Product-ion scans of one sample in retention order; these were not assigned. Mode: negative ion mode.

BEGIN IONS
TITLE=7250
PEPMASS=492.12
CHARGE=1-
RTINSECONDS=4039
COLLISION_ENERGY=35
445.3756 8
446.4037 7
454.1677 39
455.3811 29
456.2551 100
457.3987 5
END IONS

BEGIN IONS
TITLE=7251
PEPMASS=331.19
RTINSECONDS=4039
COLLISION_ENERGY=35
251.2421 3
285.0774 3
287.1582 3
295.2892 25
297.2144 3
313.3412 100
END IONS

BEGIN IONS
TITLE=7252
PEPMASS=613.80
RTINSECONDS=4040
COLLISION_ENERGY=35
208.9429 49
256.9846 29
297.3627 95
448.7581 27
559.6992 31
567.0484 100
569.3486 28
577.9863 30
589.9141 55
598.9620 44
END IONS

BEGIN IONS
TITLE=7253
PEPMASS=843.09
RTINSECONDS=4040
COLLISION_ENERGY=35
448.3904 43
605.5804 66
626.7888 38
633.5395 59
767.0067 70
796.5840 22
801.7194 30
805.2272 78
807.3011 100
824.9493 24
END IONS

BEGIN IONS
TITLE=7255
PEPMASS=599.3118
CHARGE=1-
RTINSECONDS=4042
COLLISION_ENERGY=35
223.0140 8
241.0549 85
315.1794 100
333.0449 10
419.3605 93
420.3477 4
520.2961 4
543.1220 4
553.0137 4
581.3306 5
END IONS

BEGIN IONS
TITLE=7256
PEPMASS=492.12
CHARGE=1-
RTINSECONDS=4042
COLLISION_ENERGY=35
347.1670 2
445.4223 17
446.3681 4
454.1346 43
455.2139 28
456.3319 100
457.2582 4
473.5031 2
END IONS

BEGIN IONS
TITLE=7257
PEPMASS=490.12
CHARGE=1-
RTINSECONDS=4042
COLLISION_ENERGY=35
452.3618 3
454.1729 100
455.2510 4
END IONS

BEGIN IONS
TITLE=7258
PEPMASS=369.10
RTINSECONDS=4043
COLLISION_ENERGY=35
253.1107 4
323.1410 100
325.1931 3
327.3111 2
333.2242 4
350.2286 9
351.2737 29
END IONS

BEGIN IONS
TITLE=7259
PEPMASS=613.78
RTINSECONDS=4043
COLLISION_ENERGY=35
297.3653 32
425.3046 27
433.3766 33
519.0120 45
538.1858 64
541.0329 54
555.2806 24
577.8911 35
595.6248 63
596.2589 100
END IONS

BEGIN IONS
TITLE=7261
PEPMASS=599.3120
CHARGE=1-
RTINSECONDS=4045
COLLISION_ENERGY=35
222.9659 3
240.9968 40
283.3336 100
315.0762 28
419.3116 36
580.8906 2
END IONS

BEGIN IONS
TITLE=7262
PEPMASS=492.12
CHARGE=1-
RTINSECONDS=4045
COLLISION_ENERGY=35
445.4419 4
446.4016 7
454.2330 54
455.3387 28
456.2924 100
473.3268 3
END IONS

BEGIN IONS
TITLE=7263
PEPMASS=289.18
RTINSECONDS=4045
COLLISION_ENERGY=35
271.2777 100
273.2418 3
END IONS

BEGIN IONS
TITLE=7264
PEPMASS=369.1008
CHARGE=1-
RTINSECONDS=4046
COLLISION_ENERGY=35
309.2817 2
323.1758 100
333.7051 4
351.3173 14
END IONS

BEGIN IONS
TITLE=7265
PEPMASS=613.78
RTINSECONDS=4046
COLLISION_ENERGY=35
297.1996 57
433.2259 32
454.0657 37
472.0135 46
503.1032 69
556.1994 100
566.8864 88
567.8243 78
577.2094 87
595.6866 42
END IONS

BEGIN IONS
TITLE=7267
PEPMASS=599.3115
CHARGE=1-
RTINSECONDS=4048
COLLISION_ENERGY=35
241.0687 28
283.2946 100
315.0632 32
419.2537 29
437.4594 3
END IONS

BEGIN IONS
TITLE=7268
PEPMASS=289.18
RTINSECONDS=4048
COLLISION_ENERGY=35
271.2039 100
273.0063 3
END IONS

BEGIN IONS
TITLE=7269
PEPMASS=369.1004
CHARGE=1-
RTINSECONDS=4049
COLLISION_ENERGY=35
232.9875 3
275.2610 3
311.0995 4
323.1973 100
325.0893 2
333.2823 6
335.3586 2
350.0966 8
351.2768 21
END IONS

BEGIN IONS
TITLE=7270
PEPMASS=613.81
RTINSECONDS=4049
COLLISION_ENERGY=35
286.0765 48
313.2159 100
437.8428 65
537.1835 76
552.4764 71
556.4007 98
559.8160 48
578.4230 51
585.6678 66
596.1933 79
END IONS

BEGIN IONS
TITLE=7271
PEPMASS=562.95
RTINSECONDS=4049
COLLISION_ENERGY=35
256.0144 50
362.8562 53
503.3911 73
516.1501 87
517.1354 48
517.8907 72
519.2845 73
524.8109 58
539.0621 51
544.3791 100
END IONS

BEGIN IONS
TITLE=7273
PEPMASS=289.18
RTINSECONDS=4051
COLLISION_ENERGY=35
271.2275 100
273.1649 3
END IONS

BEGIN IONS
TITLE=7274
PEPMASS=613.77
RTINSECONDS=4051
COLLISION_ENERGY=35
441.1531 34
455.3306 34
517.5038 40
539.6111 74
547.1681 46
552.2732 66
553.9208 44
567.4684 100
577.0699 58
595.8927 85
END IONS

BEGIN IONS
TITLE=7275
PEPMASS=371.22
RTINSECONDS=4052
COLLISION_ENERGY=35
305.2067 3
307.9750 3
311.2553 5
325.1631 5
327.2102 4
335.2129 9
337.2755 6
353.2331 100
353.9791 5
355.2236 8
END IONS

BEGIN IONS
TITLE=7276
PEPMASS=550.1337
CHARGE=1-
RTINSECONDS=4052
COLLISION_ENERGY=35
219.9269 63
414.2733 10
424.3353 7
442.3156 7
454.2755 88
460.0295 8
512.1833 14
513.5880 9
514.2390 100
531.9649 13
END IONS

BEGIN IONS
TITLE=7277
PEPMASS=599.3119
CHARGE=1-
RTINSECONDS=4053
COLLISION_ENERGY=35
240.9785 47
242.1252 51
315.0630 100
316.2381 66
419.3738 60
420.3925 84
421.4561 32
511.3145 24
555.0178 40
564.8344 35
END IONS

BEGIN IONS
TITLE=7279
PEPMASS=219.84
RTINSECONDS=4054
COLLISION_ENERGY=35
109.0119 5
176.1815 2
183.8964 4
185.1349 3
201.1052 42
201.8702 100
202.9236 2
204.9604 8
END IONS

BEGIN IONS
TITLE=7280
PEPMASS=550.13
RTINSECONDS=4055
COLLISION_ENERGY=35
201.8733 21
219.8437 85
311.9459 13
454.1522 100
478.1664 12
480.8779 13
489.5580 21
504.1413 15
514.1552 60
541.2678 26
END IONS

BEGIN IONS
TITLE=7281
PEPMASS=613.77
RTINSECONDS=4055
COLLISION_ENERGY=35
357.2209 56
421.3580 62
472.1797 56
516.3351 55
517.2836 100
553.0784 58
565.4109 75
567.4635 97
576.1481 87
584.0245 72
END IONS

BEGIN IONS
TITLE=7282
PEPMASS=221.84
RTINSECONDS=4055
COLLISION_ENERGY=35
100.8900 14
113.0097 55
122.8645 23
127.1088 31
149.0288 15
154.0163 24
155.1715 13
163.1335 14
187.0984 16
205.0435 100
END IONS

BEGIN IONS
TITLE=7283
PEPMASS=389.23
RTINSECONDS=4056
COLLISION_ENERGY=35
275.1482 15
324.9492 8
343.0489 30
343.8076 15
345.0461 24
353.1948 9
371.3342 100
372.3432 11
373.4128 13
387.2472 8
END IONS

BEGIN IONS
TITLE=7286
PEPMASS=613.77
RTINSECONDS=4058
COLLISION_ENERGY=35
241.0353 33
349.2483 56
499.5025 31
517.2903 58
533.0847 28
554.2517 40
567.3240 69
569.7662 82
586.1384 30
595.7934 100
END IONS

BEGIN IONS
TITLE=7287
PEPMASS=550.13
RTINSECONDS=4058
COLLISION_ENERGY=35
201.9326 21
219.9107 67
220.9161 7
334.9914 11
336.1359 8
386.2266 9
454.2775 100
459.9520 8
512.2411 20
514.0908 95
END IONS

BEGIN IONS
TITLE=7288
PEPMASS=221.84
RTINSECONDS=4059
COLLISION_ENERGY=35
100.9037 3
130.9691 11
150.9064 3
177.2231 7
178.0142 9
183.8916 3
201.7940 2
203.2530 33
203.9484 100
205.0309 6
END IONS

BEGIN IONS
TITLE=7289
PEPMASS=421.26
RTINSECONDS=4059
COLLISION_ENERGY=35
325.3365 19
352.8770 22
357.3572 81
361.1325 37
362.9518 19
375.1327 38
376.8255 36
384.3558 26
385.9900 88
403.1338 100
END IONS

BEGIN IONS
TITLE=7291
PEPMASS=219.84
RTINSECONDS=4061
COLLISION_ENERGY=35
74.9798 24
94.8949 42
98.9000 22
148.1242 19
161.0033 49
182.9169 20
184.0139 100
190.0579 20
202.8972 28
204.9189 42
END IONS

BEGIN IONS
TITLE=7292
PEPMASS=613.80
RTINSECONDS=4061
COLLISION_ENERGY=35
181.9391 34
271.1791 81
442.4212 41
455.2297 40
538.8793 41
553.6156 40
569.6874 28
577.2929 100
594.9816 33
595.9415 91
END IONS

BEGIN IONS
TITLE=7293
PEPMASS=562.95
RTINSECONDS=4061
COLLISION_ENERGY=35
286.0967 39
302.0422 79
383.2081 44
491.2388 46
494.5383 49
500.1585 51
519.4353 55
526.4966 100
544.1448 35
545.5402 86
END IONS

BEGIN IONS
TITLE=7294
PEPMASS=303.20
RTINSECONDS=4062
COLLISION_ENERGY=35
257.2475 2
285.2624 100
287.2834 3
END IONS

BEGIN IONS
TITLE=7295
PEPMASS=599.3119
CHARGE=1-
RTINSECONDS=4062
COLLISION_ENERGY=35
241.1149 54
241.9853 15
283.2471 100
315.2855 50
316.2304 35
317.2086 12
419.2322 33
420.3405 72
565.0781 8
568.7214 7
END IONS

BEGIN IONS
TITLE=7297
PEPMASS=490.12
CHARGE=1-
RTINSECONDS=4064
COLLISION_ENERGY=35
444.1569 2
452.2829 3
453.6977 8
454.3062 100
455.2535 3
END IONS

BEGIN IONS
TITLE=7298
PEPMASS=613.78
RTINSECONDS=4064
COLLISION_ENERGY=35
451.9837 14
454.5065 22
526.4791 20
538.9516 33
542.9428 36
555.2638 13
576.3919 15
577.9891 100
586.7227 20
595.9830 22
END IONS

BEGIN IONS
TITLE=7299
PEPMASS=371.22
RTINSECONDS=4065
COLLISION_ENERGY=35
184.9142 8
233.0920 9
244.9434 4
311.2176 7
325.3629 7
327.1360 9
335.3358 13
352.7474 6
353.3570 100
355.2086 11
END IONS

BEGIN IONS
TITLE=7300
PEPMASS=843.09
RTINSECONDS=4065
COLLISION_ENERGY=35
447.2683 36
484.3050 21
745.1039 100
756.4022 52
769.5099 19
795.5610 73
804.8851 58
816.9727 22
END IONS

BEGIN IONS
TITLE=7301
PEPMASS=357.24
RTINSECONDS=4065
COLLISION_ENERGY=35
215.1320 4
297.1841 5
299.3220 6
310.8806 14
312.9866 15
322.2720 5
323.3610 7
338.7429 24
339.4068 100
341.3120 15
END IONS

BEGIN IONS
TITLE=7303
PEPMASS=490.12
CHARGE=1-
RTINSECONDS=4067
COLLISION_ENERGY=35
394.1125 2
443.1594 3
452.3898 3
454.1777 100
455.1562 4
472.4169 3
END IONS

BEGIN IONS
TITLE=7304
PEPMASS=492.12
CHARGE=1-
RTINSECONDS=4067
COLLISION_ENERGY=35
344.1312 2
407.8785 3
445.3720 15
446.3434 4
447.3232 2
454.1634 56
455.2367 30
456.3088 100
473.6770 5
END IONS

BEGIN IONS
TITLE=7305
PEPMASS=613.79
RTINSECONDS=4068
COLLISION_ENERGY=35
236.1973 55
459.9338 49
461.8563 68
476.9710 53
526.7349 48
550.3672 100
567.4574 62
570.4224 50
577.1790 83
595.1854 84
END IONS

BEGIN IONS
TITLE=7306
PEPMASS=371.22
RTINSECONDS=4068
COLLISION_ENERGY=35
233.1887 14
283.2877 6
311.1526 3
317.2919 4
325.2415 10
334.7943 3
335.8461 12
339.2415 2
353.2551 100
355.3197 5
END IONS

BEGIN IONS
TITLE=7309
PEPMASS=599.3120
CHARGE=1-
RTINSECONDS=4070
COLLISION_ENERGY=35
223.0945 3
241.0745 36
283.2845 100
315.1716 32
419.4200 45
END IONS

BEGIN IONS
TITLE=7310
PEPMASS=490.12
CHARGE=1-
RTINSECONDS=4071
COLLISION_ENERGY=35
444.0438 2
451.7867 2
452.4035 4
454.2105 100
471.7828 3
END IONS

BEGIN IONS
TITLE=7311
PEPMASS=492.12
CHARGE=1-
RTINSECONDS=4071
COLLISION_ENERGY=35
445.4375 11
447.7036 2
454.2295 56
455.3047 35
456.3148 100
474.1711 4
END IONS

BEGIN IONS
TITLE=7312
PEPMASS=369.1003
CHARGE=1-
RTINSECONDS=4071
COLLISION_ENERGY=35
282.9902 2
323.2362 100
325.1770 2
333.1631 5
351.3858 10
END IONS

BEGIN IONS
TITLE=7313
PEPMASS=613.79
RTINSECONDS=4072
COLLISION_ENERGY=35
311.2590 42
419.0088 48
429.2023 72
516.5064 70
517.3637 70
537.7049 56
559.3110 46
568.0654 69
595.1903 100
596.0672 53
END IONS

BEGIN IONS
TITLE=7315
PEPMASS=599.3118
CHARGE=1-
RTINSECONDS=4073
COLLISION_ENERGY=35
223.0036 10
241.0630 52
315.0602 79
333.1695 3
419.3771 100
437.2354 4
509.2044 2
562.6875 2
581.6172 2
END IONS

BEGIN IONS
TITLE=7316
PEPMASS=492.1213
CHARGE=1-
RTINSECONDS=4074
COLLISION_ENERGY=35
407.1740 2
446.4395 4
447.4170 2
454.2933 61
455.3174 35
456.3062 100
457.3532 6
473.2622 3
483.2809 2
END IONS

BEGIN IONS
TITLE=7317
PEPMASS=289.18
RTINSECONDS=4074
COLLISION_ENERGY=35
271.1769 100
273.2203 3
END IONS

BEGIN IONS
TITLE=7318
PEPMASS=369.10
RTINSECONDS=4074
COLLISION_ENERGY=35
295.2065 4
307.2436 3
323.2415 100
325.0113 4
333.2458 3
350.3218 3
351.2869 22
353.1895 4
END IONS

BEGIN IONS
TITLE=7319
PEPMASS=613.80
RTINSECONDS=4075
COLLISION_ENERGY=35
272.3218 35
385.0573 25
455.4759 27
538.7639 62
549.7391 62
567.1811 100
569.0865 26
570.0479 30
577.3609 26
595.8719 87
END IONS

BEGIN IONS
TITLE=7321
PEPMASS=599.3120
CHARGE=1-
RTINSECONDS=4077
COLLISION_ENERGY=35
223.0391 5
241.1053 65
315.2043 81
323.2478 2
333.2807 5
419.3121 100
527.0722 2
538.8085 4
553.0658 3
580.9865 4
END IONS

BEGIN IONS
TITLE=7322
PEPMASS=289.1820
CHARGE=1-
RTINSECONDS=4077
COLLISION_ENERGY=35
271.1950 100
273.2542 3
END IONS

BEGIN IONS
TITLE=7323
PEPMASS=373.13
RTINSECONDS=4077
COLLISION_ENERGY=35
275.3110 3
293.2175 100
327.2451 5
355.2724 11
357.1080 2
END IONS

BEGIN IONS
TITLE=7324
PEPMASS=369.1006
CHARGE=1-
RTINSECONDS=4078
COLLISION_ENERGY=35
285.0912 2
301.0057 3
309.2993 3
323.1174 100
325.1039 4
333.2543 6
341.3036 4
350.3973 7
351.3103 13
END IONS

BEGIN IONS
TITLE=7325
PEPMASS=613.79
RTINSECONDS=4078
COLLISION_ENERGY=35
553.4363 15
566.8106 28
578.1642 62
597.0154 100
END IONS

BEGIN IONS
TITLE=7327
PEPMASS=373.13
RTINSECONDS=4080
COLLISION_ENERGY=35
293.2532 100
327.2129 2
354.7292 4
355.4389 11
END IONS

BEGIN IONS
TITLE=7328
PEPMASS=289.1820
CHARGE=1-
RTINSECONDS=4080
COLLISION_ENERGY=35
271.2769 100
273.2848 2
END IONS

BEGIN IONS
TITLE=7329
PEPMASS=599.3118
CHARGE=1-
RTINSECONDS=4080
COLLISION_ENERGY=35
240.9798 28
243.1473 7
283.2699 48
284.3086 100
315.1469 28
316.2201 10
419.2184 14
420.4354 33
554.8398 20
583.0113 15
END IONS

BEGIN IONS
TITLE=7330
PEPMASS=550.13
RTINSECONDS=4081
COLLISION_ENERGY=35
219.9272 69
323.1230 13
418.2078 14
454.2852 100
460.2393 12
495.9176 11
504.2116 12
512.2550 13
514.1340 84
540.5590 14
END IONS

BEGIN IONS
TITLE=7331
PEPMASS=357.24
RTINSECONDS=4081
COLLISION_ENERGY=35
217.2213 5
297.3423 2
311.1900 6
312.0950 3
322.0284 4
323.3283 6
338.7807 8
339.3981 100
341.1473 15
END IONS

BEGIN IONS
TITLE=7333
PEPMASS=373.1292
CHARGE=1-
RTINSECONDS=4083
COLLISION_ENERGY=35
293.2280 100
355.3227 8
END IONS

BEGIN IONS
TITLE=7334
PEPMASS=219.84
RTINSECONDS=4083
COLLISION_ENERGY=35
128.9617 2
135.1482 4
178.0450 4
182.8338 6
183.9504 6
189.9496 3
201.2017 24
201.8539 100
202.9241 5
204.9913 7
END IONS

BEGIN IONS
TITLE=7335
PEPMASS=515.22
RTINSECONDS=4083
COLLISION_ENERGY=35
153.0098 32
199.0418 50
223.2144 15
241.0837 100
315.0590 94
335.1206 49
345.3439 11
452.1681 17
479.3208 37
497.3162 65
END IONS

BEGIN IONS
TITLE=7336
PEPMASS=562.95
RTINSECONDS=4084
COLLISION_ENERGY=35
327.2146 30
333.1888 31
391.0994 41
412.4008 41
433.5090 43
490.2358 34
517.2675 100
525.9246 32
544.1315 73
545.1680 89
END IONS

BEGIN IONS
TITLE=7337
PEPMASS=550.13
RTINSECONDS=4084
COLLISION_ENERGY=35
201.8830 21
219.8358 49
325.2413 11
420.3099 14
454.2689 99
460.3355 9
512.3284 16
514.2614 100
531.0633 10
532.0740 13
END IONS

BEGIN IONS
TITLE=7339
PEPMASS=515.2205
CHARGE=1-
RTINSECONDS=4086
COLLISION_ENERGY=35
152.9680 29
199.0816 100
240.9703 48
315.1990 87
335.2255 33
469.4050 17
470.8945 9
471.9791 12
479.3984 26
497.1935 16
END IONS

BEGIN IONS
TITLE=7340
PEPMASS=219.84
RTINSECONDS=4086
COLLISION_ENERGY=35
107.1359 6
176.0101 3
177.0265 2
182.9589 2
183.9904 5
192.0456 4
201.8112 100
202.9328 5
204.8445 2
216.9995 3
END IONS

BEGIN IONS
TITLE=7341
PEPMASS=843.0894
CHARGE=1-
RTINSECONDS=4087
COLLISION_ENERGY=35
282.9440 26
561.2570 31
742.4376 68
744.9075 42
771.1450 100
798.8898 22
800.9302 95
824.5226 69
825.4051 68
841.0652 41
END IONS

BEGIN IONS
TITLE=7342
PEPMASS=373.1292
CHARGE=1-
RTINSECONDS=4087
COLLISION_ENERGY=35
293.2383 83
294.2265 100
327.9048 5
355.3649 11
356.4033 9
END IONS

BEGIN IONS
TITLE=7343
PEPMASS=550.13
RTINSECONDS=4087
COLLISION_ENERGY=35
201.8979 19
219.9437 67
286.0809 6
439.4612 10
454.2814 100
466.3888 9
477.9987 8
499.2967 8
514.1528 96
532.2919 8
END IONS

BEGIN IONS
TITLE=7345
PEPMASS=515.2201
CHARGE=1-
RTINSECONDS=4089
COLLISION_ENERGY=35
152.8676 23
199.1905 73
222.9721 12
241.1290 63
315.1790 100
335.2618 74
353.2580 10
478.2275 8
479.0536 12
497.2469 49
END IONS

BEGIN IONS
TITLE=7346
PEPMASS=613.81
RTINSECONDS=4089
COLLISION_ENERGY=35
434.3954 34
499.5330 30
533.4507 37
553.2365 32
568.5861 29
569.2964 100
573.5710 41
577.9717 51
595.0059 68
596.6736 32
END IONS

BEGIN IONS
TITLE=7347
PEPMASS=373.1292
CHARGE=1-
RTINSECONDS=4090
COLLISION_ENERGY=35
275.2559 3
293.2397 76
294.2366 100
327.9069 2
336.2311 2
337.6841 3
338.3328 3
355.2561 15
356.3188 6
357.3131 3
END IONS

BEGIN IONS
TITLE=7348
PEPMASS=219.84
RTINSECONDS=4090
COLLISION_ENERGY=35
119.8606 27
131.0122 27
146.8505 100
161.0808 52
162.0265 57
182.8915 42
183.8569 32
189.8318 39
202.8706 81
204.8469 40
END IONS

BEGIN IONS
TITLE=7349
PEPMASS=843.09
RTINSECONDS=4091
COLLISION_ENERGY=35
492.7469 100
510.4831 17
512.5530 12
624.4693 26
635.3319 58
686.6789 60
718.1721 28
762.7387 12
804.5952 37
825.0292 20
END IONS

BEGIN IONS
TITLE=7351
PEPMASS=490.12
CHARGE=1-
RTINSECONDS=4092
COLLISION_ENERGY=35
454.1954 100
472.4029 3
END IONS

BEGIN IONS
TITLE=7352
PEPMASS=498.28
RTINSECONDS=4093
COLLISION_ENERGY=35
355.3920 12
382.2503 6
415.8275 5
453.3831 7
460.0153 9
462.1145 100
463.2169 8
469.5191 5
479.8551 24
481.3414 5
END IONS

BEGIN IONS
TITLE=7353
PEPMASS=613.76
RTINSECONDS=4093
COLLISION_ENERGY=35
284.1869 35
494.4965 31
495.5623 51
545.7937 100
559.5258 44
569.3272 75
569.9341 30
575.3564 77
577.3035 76
596.1897 49
END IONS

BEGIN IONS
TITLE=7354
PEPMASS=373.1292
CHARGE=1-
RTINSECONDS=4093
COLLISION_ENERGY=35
275.2202 4
276.2237 4
293.2316 89
294.2990 100
328.3257 3
355.3133 18
356.1796 4
END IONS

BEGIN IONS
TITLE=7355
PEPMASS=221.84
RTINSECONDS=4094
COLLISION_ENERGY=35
132.1255 3
149.0618 3
177.1158 10
179.0626 5
184.7994 4
186.8749 4
192.9848 9
203.1845 14
203.8992 100
205.8444 5
END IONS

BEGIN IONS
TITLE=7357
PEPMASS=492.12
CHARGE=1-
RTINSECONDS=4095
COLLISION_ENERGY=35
445.5448 9
446.4620 5
454.2881 63
455.2221 20
456.2034 100
474.1419 2
END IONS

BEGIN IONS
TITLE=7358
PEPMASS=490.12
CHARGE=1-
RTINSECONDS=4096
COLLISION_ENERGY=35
452.2340 2
454.2772 100
455.3065 3
END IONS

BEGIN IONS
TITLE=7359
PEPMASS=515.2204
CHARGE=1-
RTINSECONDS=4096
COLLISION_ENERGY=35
199.1429 95
241.1306 57
315.1961 100
316.2750 17
336.3118 53
431.1438 16
462.2797 13
478.1489 16
480.2221 20
498.4388 71
END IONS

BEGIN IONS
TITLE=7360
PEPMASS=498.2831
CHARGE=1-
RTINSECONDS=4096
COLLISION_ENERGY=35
355.2993 20
373.7429 5
414.0969 5
452.3719 11
454.6862 10
460.1426 17
462.2368 100
463.3701 13
480.2276 8
481.4868 6
END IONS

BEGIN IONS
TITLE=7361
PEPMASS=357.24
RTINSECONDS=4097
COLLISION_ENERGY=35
243.2076 4
257.1757 8
285.1606 5
297.2051 6
311.1226 5
313.0960 5
321.1304 9
323.1129 10
339.3648 100
341.1865 36
END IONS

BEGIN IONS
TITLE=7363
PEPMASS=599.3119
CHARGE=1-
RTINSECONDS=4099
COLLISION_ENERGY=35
241.0694 40
283.2690 100
315.1740 33
419.3603 48
END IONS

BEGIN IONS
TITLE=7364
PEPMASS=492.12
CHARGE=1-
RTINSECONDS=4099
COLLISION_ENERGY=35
407.2203 2
445.4702 9
446.4056 5
447.1124 3
454.1988 40
455.1713 25
456.1992 100
457.4279 3
473.6743 4
END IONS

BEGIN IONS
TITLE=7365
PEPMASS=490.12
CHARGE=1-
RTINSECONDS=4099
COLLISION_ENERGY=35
452.2513 3
454.2320 100
455.1571 2
471.7257 4
END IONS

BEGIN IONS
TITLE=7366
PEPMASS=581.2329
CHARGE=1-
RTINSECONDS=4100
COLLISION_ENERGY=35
239.1850 9
285.2179 19
493.2079 3
537.2767 100
544.9626 3
END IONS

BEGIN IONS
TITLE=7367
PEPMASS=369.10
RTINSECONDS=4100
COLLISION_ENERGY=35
182.8559 2
204.9566 2
275.2982 5
309.2591 2
323.1945 100
325.0473 9
332.9052 3
342.1994 3
350.3307 8
351.3400 16
END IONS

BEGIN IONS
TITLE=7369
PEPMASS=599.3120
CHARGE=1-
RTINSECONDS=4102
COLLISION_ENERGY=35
223.1547 5
241.0132 34
283.2834 100
315.0794 37
333.1500 3
419.3371 49
437.3023 3
END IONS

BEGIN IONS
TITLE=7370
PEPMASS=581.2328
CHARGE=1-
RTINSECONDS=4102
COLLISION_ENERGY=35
239.2555 4
285.2242 17
537.2369 100
END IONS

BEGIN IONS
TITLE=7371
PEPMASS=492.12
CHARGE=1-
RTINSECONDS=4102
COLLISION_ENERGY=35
370.1452 3
422.1236 3
445.4151 13
446.3654 6
447.2158 5
453.4692 4
454.1743 57
455.4345 53
456.2849 100
457.2849 3
END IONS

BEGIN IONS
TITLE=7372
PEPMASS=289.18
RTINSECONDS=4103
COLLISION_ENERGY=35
271.2135 100
END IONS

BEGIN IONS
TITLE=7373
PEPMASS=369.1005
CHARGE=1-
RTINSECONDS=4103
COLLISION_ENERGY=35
187.0868 2
285.0571 3
301.1878 2
323.1970 100
325.2646 2
333.0068 3
351.1095 28
END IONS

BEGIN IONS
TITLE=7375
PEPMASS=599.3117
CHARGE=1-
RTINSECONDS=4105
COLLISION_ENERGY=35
222.9980 5
241.0335 27
283.3146 100
315.1298 39
419.4178 40
581.2784 2
END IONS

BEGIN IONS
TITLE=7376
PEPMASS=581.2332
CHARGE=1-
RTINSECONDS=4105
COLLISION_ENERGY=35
239.2045 7
285.1848 22
493.3235 15
537.3087 100
END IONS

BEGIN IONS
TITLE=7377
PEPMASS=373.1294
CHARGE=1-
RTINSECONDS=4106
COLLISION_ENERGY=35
293.2405 100
339.3716 2
355.2033 15
END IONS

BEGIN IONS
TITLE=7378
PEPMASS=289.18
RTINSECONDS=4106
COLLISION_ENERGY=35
271.1681 100
END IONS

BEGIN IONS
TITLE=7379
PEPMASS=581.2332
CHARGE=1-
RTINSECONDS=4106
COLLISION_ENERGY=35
239.1119 6
285.3118 14
286.2994 14
334.0945 3
386.0012 3
535.8559 6
537.3527 79
538.4080 100
546.0509 15
564.4214 6
END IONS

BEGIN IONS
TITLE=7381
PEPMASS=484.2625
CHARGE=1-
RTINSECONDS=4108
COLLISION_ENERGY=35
424.3767 100
446.2591 2
448.2445 25
449.2495 3
466.0806 3
END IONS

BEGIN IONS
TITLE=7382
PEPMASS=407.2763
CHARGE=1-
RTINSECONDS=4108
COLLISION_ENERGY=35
251.2288 8
289.2274 21
311.0168 14
325.3564 10
343.3742 100
345.3679 81
353.2869 18
361.2946 7
371.3017 13
389.2491 34
END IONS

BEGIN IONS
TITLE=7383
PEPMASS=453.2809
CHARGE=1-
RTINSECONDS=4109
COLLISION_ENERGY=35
200.9121 12
407.4186 100
415.2582 2
418.4223 4
435.0688 4
436.0953 2
439.2997 3
END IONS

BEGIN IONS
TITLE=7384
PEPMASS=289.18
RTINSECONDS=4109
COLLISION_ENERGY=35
271.2770 100
273.2763 2
END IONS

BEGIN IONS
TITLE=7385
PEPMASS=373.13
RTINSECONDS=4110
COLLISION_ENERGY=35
275.1453 2
283.1468 2
293.2476 100
327.1801 7
329.1134 5
337.3146 3
354.3005 5
355.3737 29
357.2077 3
END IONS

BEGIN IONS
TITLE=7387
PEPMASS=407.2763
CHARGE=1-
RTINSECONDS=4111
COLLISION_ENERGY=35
251.2230 11
289.2361 26
310.9283 9
325.3477 13
327.3100 15
343.2884 100
345.3619 94
353.3570 21
371.2721 12
389.2596 18
END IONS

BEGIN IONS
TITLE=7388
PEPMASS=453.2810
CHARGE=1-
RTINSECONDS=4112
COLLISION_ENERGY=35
200.8357 6
407.3798 100
409.1820 2
417.1078 5
435.1982 3
END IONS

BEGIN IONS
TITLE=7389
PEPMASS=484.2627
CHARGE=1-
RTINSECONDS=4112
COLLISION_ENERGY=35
424.3199 100
448.2685 13
END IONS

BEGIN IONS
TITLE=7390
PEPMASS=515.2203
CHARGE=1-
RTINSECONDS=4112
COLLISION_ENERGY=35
153.0130 23
199.1439 100
241.0869 45
315.1113 69
335.1861 64
469.1698 14
470.7627 8
479.1299 28
479.9728 12
497.2194 12
END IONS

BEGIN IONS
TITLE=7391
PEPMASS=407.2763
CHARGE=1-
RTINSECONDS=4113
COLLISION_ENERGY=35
289.2090 22
290.2810 15
326.3650 15
343.3151 89
344.3547 100
345.3408 92
346.3185 88
353.3760 18
354.2764 18
372.3080 18
END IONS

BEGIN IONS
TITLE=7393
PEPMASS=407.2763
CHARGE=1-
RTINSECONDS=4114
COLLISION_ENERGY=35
289.2698 23
310.9712 3
327.3882 18
341.3289 4
343.3192 100
345.3957 87
346.4160 3
353.4020 26
371.2903 17
389.3606 15
END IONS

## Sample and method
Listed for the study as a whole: food metagenome, blank sample
MS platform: LTQ-FT (Thermo Fisher Scientific)
This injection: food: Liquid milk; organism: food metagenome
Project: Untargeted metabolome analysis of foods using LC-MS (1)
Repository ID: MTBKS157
